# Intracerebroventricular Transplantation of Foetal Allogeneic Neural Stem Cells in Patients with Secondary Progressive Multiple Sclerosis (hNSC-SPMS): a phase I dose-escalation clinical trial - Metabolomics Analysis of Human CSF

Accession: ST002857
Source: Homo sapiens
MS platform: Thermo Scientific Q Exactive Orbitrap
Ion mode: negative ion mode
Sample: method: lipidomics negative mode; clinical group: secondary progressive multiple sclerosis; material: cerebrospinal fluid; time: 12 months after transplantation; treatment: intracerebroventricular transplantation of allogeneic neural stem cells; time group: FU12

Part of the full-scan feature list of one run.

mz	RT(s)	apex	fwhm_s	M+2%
410.987	288	1.8e4	10	-
345.016	288	1.6e4	9	-
507.085	288	9.9e3	14	-
583.103	288	9.5e3	9	-
743.194	288	8.4e3	6	-
282.995	288	7.7e3	10	-
276.875	288	7.3e3	3	-
227.129	288	6.5e3	4	-
201.149	288	6.5e3	4	-
168.077	288	6.4e3	4	-
328.985	288	2.8e4	11	-
247.018	288	1.7e4	13	-
207.088	288	9.0e3	11	-
317.072	288	7.7e3	2	-
264.136	288	7.1e3	5	-
804.161	288	7.0e3	2	-
187.108	288	6.9e3	6	-
225.149	288	6.6e3	14	-
574.994	288	6.4e3	5	-
211.046	288	5.9e3	3	-
418.326	289	1.8e4	7	-
669.121	289	1.1e4	12	-
543.120	289	1.1e4	8	-
597.100	289	1.0e4	11	-
433.067	289	1.0e4	13	-
316.058	289	9.9e3	3	-
427.019	289	8.8e3	10	-
232.155	289	6.2e3	7	-
581.105	289	3.1e4	8	-
243.053	289	8.9e3	12	-
438.823	289	8.1e3	15	-
172.142	289	7.9e3	13	-
254.221	289	7.6e3	5	-
283.192	289	7.6e3	11	-
221.067	289	7.6e3	5	-
156.990	289	6.3e3	3	-
449.044	289	2.7e4	7	-
387.098	289	1.9e4	10	-
300.044	289	1.6e4	15	-
611.133	289	1.5e4	6	-
491.090	289	1.1e4	6	-
729.178	289	9.7e3	4	-
352.982	289	9.6e3	11	-
167.044	289	9.2e3	5	-
232.061	289	9.2e3	15	-
492.991	289	8.5e3	8	-
674.129	289	8.4e3	4	-
253.075	289	6.3e3	2	-
184.134	289	6.3e3	8	-
235.120	289	5.5e3	5	-
449.062	290	8.3e3	9	-
581.141	290	8.0e3	11	-
249.124	290	7.8e3	5	-
285.271	290	7.5e3	6	-
510.119	290	7.2e3	4	-
655.123	290	6.6e3	5	-
417.323	290	6.8e4	8	-
671.100	290	5.9e4	7	50
434.949	290	1.0e4	11	-
227.029	290	8.0e3	8	-
186.157	290	7.7e3	13	-
267.197	290	6.9e3	9	-
242.039	290	6.8e3	3	-
167.118	290	6.6e3	2	-
242.061	291	9.3e3	9	-
285.207	291	7.9e3	7	-
215.165	291	7.7e3	7	-
451.041	291	7.0e3	3	-
803.161	291	6.8e3	6	-
242.867	291	6.2e3	8	-
281.107	291	6.1e3	4	-
201.859	291	8.0e3	7	-
388.098	291	7.8e3	5	-
282.252	291	7.5e3	5	-
314.969	291	7.3e3	6	-
164.888	291	6.3e3	6	-
270.182	291	5.4e3	4	-
376.907	291	1.1e4	10	-
272.884	291	7.9e3	9	-
683.173	291	6.0e3	3	-
331.959	292	7.2e3	8	-
256.866	292	7.7e3	11	-
240.161	293	7.6e3	2	-
194.883	293	7.0e3	7	-
222.113	293	6.3e3	5	-
159.055	293	6.0e3	3	-
361.260	293	9.4e3	7	-
182.861	293	6.8e3	12	-
167.071	293	6.4e3	7	-
240.124	293	5.8e3	5	-
213.113	294	6.7e3	5	-
138.066	294	5.9e3	3	-
281.187	294	5.6e3	3	-
670.121	294	4.9e3	4	-
222.678	294	1.1e4	6	-
403.271	294	9.8e3	9	-
310.935	294	8.0e3	12	-
238.120	295	6.9e3	3	-
135.894	295	7.9e3	7	-
302.917	295	6.8e3	3	-
221.025	296	1.3e4	11	-
299.007	296	7.6e3	4	-
228.932	296	4.9e3	2	-
181.009	297	6.2e3	8	-
238.969	297	5.4e3	4	-
